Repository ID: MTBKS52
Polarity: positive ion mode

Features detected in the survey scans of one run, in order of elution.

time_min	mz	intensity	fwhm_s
5.56	143.039	1.0e1	5
5.56	149.958	6.1e0	4
5.56	117.932	1.0e1	5
5.56	159.961	1.0e1	6
5.56	119.051	5.1e0	3
5.57	169.980	2.0e1	7
5.57	114.971	1.6e1	11
5.58	115.967	1.8e1	6
5.58	165.987	5.1e0	6
5.59	112.015	2.8e1	10
5.59	112.959	1.5e1	11
5.59	557.154	1.2e1	3
5.60	285.061	9.2e0	3
5.60	140.990	5.1e0	4
5.62	236.936	7.1e0	4
5.63	158.004	2.9e1	11
5.63	208.947	8.6e0	5
5.64	126.957	9.4e0	6
5.64	207.080	5.1e0	3
5.66	112.963	2.2e1	9
5.66	110.019	2.2e1	28
5.66	112.020	2.0e1	4
5.67	186.957	4.5e1	5
5.67	111.984	2.8e1	3
5.67	130.006	1.9e1	7
5.70	100.511	1.3e1	4
5.71	567.171	3.5e1	3
5.71	769.190	2.3e1	6
5.72	186.961	4.0e1	4
5.72	691.190	3.0e1	4
5.72	102.014	1.4e1	10
5.72	501.225	6.1e0	5
5.74	303.889	6.1e0	4
5.75	771.210	3.1e1	4
5.75	158.006	2.7e1	6
5.75	145.929	1.7e1	5
5.75	143.960	1.4e1	4
5.77	111.983	2.2e1	4
5.78	213.150	1.9e1	3
5.78	112.961	1.5e1	4
5.78	102.010	1.2e1	5
5.80	199.985	6.1e0	5
5.81	158.003	3.1e1	9
5.83	143.040	8.1e0	5
5.83	115.968	1.8e1	9
5.84	559.161	9.1e0	3
5.85	111.519	1.2e1	17
5.86	145.928	1.5e1	6
5.86	143.962	9.9e0	4
5.87	169.981	1.8e1	4
5.88	227.028	2.3e1	5
5.90	100.508	1.3e1	6
5.92	233.985	1.7e1	4
5.94	111.981	1.7e1	4
5.94	139.989	1.6e1	5
5.95	158.006	3.0e1	4
5.97	341.140	6.1e0	6
5.98	241.887	1.2e1	4
5.99	130.014	1.7e1	7
6.00	139.985	1.2e1	3
6.01	176.966	5.1e0	4
6.02	114.967	1.2e1	3
6.02	165.988	5.2e0	5
6.03	169.984	2.1e1	2
6.05	158.001	3.3e1	11
6.05	187.967	9.2e0	3
6.05	700.186	1.8e1	3
6.08	469.116	1.7e1	4
6.08	130.009	1.4e1	5
6.08	113.017	8.2e0	6
6.08	147.965	7.1e0	3
6.09	159.969	1.3e1	4
6.09	114.971	1.2e1	5
6.09	143.041	1.0e1	5
6.10	147.057	5.1e0	4
6.11	659.194	3.5e1	3
6.11	149.955	1.2e1	7
6.12	690.200	2.1e1	3
6.14	208.944	6.1e0	5
6.15	111.981	3.0e1	11
6.16	629.133	1.9e1	4
6.16	126.966	8.1e0	4
6.16	117.937	6.4e0	5
6.17	100.510	1.8e1	5
6.19	159.963	1.5e1	4
6.21	130.009	1.7e1	6
6.22	186.954	4.3e1	3
6.22	158.004	3.3e1	16
6.22	557.156	2.1e1	3
6.22	112.960	1.7e1	13
6.22	126.961	9.1e0	6
6.24	100.509	1.4e1	12
6.24	111.519	7.5e0	8
6.26	115.968	1.6e1	5
6.26	143.960	9.0e0	4
6.27	186.959	4.3e1	8
6.27	171.989	2.0e1	5
6.27	102.017	1.9e1	5
6.27	131.967	6.1e0	5
6.28	110.018	2.6e1	13
6.28	184.988	7.5e0	4
6.29	331.076	1.3e1	4
6.30	145.931	1.4e1	7
6.30	117.933	1.0e1	7
6.30	139.029	9.1e0	4
6.31	141.956	3.2e1	6
6.31	156.965	1.2e1	4
6.31	139.994	1.0e1	4
6.31	144.988	8.1e0	4
6.31	112.518	6.0e0	5
6.32	689.207	3.6e1	4
6.32	241.888	1.5e1	8
6.32	113.012	7.1e0	8
6.33	115.965	2.1e1	3
6.33	114.969	1.5e1	12
6.34	430.131	3.0e1	4
6.34	200.006	6.1e0	5
6.35	147.967	5.1e0	6
6.36	160.971	5.1e0	4
6.37	669.177	1.3e1	4
6.38	111.986	2.2e1	6
6.38	171.995	1.7e1	7
6.39	141.960	4.6e1	10
6.39	169.977	2.0e1	7
6.39	102.013	1.8e1	6
6.40	801.205	3.5e1	2
6.40	115.969	1.9e1	4
6.40	139.996	1.2e1	6
6.40	258.894	1.1e1	5
6.40	184.992	1.0e1	3
6.41	778.232	2.4e1	3
6.41	169.982	1.5e1	9
6.42	158.000	2.7e1	6
6.42	177.052	2.6e1	4
6.42	112.957	1.4e1	7
6.42	100.506	1.3e1	3
6.42	803.185	1.0e1	4
6.43	114.966	1.0e1	6
6.43	165.982	7.1e0	7
6.43	158.004	3.7e1	22
6.43	556.165	2.3e1	4
6.44	110.523	5.1e0	5
6.45	139.990	1.5e1	3
6.45	102.016	1.2e1	5
6.47	143.958	1.3e1	7
6.47	112.519	6.9e0	8
6.48	111.520	1.1e1	7
6.48	113.019	5.1e0	7
6.49	100.508	1.4e1	9
6.49	405.126	1.5e1	3
6.49	156.971	1.4e1	5
6.50	419.096	1.8e1	5
6.50	101.507	6.1e0	3
6.51	130.010	2.5e1	3
6.51	154.989	2.0e1	3
6.51	127.974	9.1e0	4
6.52	115.965	2.5e1	5
6.54	143.038	8.1e0	8
6.54	159.967	1.5e1	5
6.54	116.980	5.1e0	6
6.55	115.968	2.4e1	8
6.55	145.932	1.5e1	3
6.58	171.992	1.6e1	6
6.58	182.977	1.4e1	4
6.59	100.012	5.1e0	12
6.60	100.511	1.2e1	4
6.60	153.985	6.7e0	6
6.60	112.016	3.7e1	36
6.60	154.992	2.0e1	7
6.60	143.962	1.1e1	3
6.60	112.513	6.1e0	5
6.61	184.983	1.2e1	4
6.63	199.990	6.1e0	3
6.65	129.951	5.1e0	4
6.65	111.984	2.8e1	20
6.65	156.968	1.6e1	6
6.65	137.986	7.5e0	4
6.66	114.974	1.2e1	13
6.67	147.970	6.0e0	3
6.68	303.893	5.2e0	4
6.69	110.018	2.6e1	17
6.71	111.981	2.5e1	6
6.71	275.888	9.1e0	3
6.72	159.964	1.6e1	5
6.74	115.965	1.9e1	7
6.74	139.989	1.9e1	11
6.75	102.016	1.7e1	11
6.75	113.016	7.1e0	4
6.76	111.518	1.1e1	8
6.76	137.989	7.1e0	6
6.76	154.986	1.4e1	5
6.78	112.961	1.3e1	8
6.79	169.978	1.8e1	4
6.79	102.091	9.1e0	9
6.79	112.517	6.1e0	3
6.80	154.993	2.2e1	7
6.80	159.969	1.7e1	11
6.80	149.957	8.1e0	3
6.81	241.880	1.3e1	5
6.82	129.951	5.1e0	3
6.83	101.073	5.1e0	4
6.84	208.939	7.4e0	3
6.85	171.989	1.5e1	4
6.85	144.985	5.1e0	7
6.86	143.963	1.3e1	4
6.86	182.976	1.2e1	5
6.86	184.983	1.2e1	3
6.87	171.993	1.9e1	7
6.87	145.931	1.3e1	8
6.87	165.986	6.1e0	8
6.87	110.018	2.7e1	12
6.87	115.964	1.8e1	8
6.87	143.040	8.1e0	4
6.88	117.958	1.0e1	3
6.88	113.018	7.2e0	4
6.90	112.962	1.5e1	5
6.90	176.968	7.1e0	6
6.92	126.964	8.1e0	4
6.93	165.991	8.1e0	5
6.93	599.173	6.1e0	4
6.93	111.521	1.1e1	7
6.94	110.017	2.3e1	15
6.94	145.927	1.2e1	4
6.94	102.016	1.1e1	4
6.94	111.517	8.1e0	7
6.95	141.000	8.1e0	6
6.96	109.028	5.1e0	5
6.97	117.957	9.8e0	7
6.98	223.993	5.1e0	4
7.00	145.931	1.1e1	4
7.02	100.509	2.0e1	12
7.02	142.957	8.1e0	4
7.02	616.267	7.1e0	6
7.04	115.968	2.3e1	4
7.04	112.958	1.7e1	4
7.04	243.880	9.1e0	6
7.04	303.879	8.1e0	8
7.05	141.957	4.2e1	6
7.05	158.005	3.4e1	6
7.05	236.946	1.1e1	4
7.05	208.941	6.1e0	5
7.06	497.138	3.5e1	4
7.06	102.013	1.3e1	16
7.07	169.973	1.8e1	5
7.09	143.037	6.1e0	4
7.09	158.001	2.7e1	4
7.09	115.966	2.3e1	3
7.09	111.521	1.2e1	4
7.10	528.161	3.2e1	3
7.11	169.979	2.3e1	10
7.11	145.927	9.8e0	4
7.13	176.979	8.1e0	4
7.15	360.275	3.7e1	5
7.15	159.962	1.1e1	3
7.15	111.081	5.1e0	4
7.16	366.125	9.0e0	4
7.17	177.128	3.5e1	5
7.17	133.104	1.7e1	5
7.17	424.141	1.4e1	4
7.17	167.145	1.2e1	4
7.17	109.103	5.1e0	5
7.18	374.295	3.5e1	5
7.18	367.183	2.8e1	4
7.19	257.187	3.5e1	5
7.19	387.148	3.4e1	4
7.19	159.116	3.0e1	6
7.19	505.351	2.0e1	4
7.19	116.969	8.1e0	5
7.19	236.180	6.9e0	4
7.20	112.958	1.5e1	12
7.22	158.005	2.7e1	7
7.25	241.888	1.6e1	4
7.25	139.989	1.5e1	9
7.26	102.012	1.1e1	7
7.26	102.035	6.3e0	4
7.27	661.285	1.4e1	3
7.28	139.986	1.3e1	4
7.28	165.983	7.1e0	3
7.31	130.005	1.8e1	6
7.31	110.519	6.1e0	7
7.31	110.019	2.9e1	17
7.34	100.009	4.9e0	3
7.35	241.887	1.7e1	3
7.36	176.968	6.1e0	3
7.36	100.013	7.1e0	3
7.36	165.980	5.2e0	3
7.38	111.517	1.1e1	13
7.38	113.016	9.1e0	4
7.39	141.962	4.7e1	5
7.39	102.018	1.8e1	3
7.40	226.186	2.7e1	4
7.41	139.989	2.1e1	14
7.42	147.966	5.1e0	4
7.43	141.962	4.7e1	8
7.43	130.009	1.6e1	13
7.43	102.012	1.5e1	4
7.44	156.968	1.3e1	8
7.44	165.985	9.0e0	5
7.45	126.958	8.1e0	6
7.47	143.044	8.1e0	7
7.47	111.984	3.0e1	20
7.47	102.019	9.1e0	4
7.47	101.508	6.1e0	8
7.48	131.972	9.1e0	4
7.48	599.156	5.1e0	4
7.49	101.073	5.1e0	4
7.50	186.955	4.6e1	6
7.51	100.009	6.1e0	5
7.51	110.525	5.1e0	4
7.52	158.005	2.8e1	4
7.52	169.973	1.9e1	4
7.53	141.958	4.3e1	13
7.53	112.081	5.0e0	4
7.53	110.020	2.5e1	8
7.53	111.520	1.4e1	5
7.53	105.065	6.1e0	3
7.54	171.993	1.6e1	3
7.54	100.508	1.4e1	31
7.54	126.955	9.1e0	4
7.55	323.090	2.4e1	4
7.55	147.117	2.0e1	5
7.55	183.132	5.1e0	4
7.56	112.016	3.8e1	52
7.56	102.022	1.4e1	4
7.58	390.168	1.0e1	4
7.58	214.176	5.8e0	3
7.58	115.964	1.7e1	12
7.58	264.064	6.4e0	4
7.59	195.587	7.1e0	5
7.60	308.097	2.6e1	3
7.61	354.241	4.1e1	5
7.61	389.163	2.6e1	4
7.61	1098.539	2.3e1	2
7.61	712.399	2.2e1	3
7.62	177.127	4.2e1	4
7.62	159.118	4.2e1	4
7.62	362.293	3.6e1	5
7.62	196.146	3.0e1	6
7.62	135.118	2.7e1	5
7.62	407.184	1.2e1	3
7.62	684.456	1.0e1	3
7.62	377.304	9.1e0	5
7.62	196.591	7.1e0	4
7.62	723.394	6.5e0	4
7.63	158.003	2.5e1	11
7.63	253.067	1.3e1	4
7.63	721.413	1.0e1	4
7.63	125.097	9.1e0	3
7.63	111.079	6.1e0	4
7.64	376.305	3.6e1	5
7.65	112.962	1.5e1	9
7.67	130.011	1.9e1	4
7.67	154.987	1.3e1	5
7.67	149.947	7.1e0	3
7.69	139.988	2.5e1	17
7.69	113.009	9.1e0	8
7.70	598.322	1.4e1	4
7.70	117.936	6.3e0	7
7.71	241.887	1.6e1	5
7.72	119.088	2.6e1	4
7.72	137.132	1.5e1	5
7.72	625.144	7.1e0	4
7.72	581.136	6.1e0	5
7.72	102.084	5.1e0	5
7.72	751.284	5.1e0	3
7.73	115.968	1.7e1	13
7.73	105.075	1.1e1	6
7.74	180.150	3.5e1	5
7.74	135.118	1.8e1	3
7.75	102.013	1.4e1	6
7.75	171.999	1.3e1	8
7.75	141.961	4.7e1	6
7.75	126.960	1.0e1	5
7.77	117.931	1.0e1	4
7.78	111.521	1.2e1	5
7.79	130.009	1.3e1	8
7.79	114.971	1.1e1	4
7.80	115.965	2.3e1	9
7.80	112.952	9.7e0	3
7.81	153.985	7.1e0	3
7.81	165.990	5.1e0	5
7.82	102.093	5.1e0	8
7.83	154.992	2.2e1	5
7.83	112.517	8.1e0	6
7.83	145.959	5.4e0	4
7.84	158.003	3.4e1	14
7.84	130.003	1.8e1	3
7.84	131.968	6.1e0	3
7.86	141.958	4.4e1	9
7.86	110.514	8.1e0	4
7.86	208.947	8.1e0	9
7.88	169.980	2.4e1	6
7.88	140.995	8.1e0	3
7.88	117.965	5.1e0	3
7.89	143.965	1.5e1	8
7.91	140.960	9.1e0	5
7.91	112.520	8.1e0	4
7.91	115.967	2.0e1	3
7.91	142.963	5.1e0	5
7.93	100.508	2.5e1	10
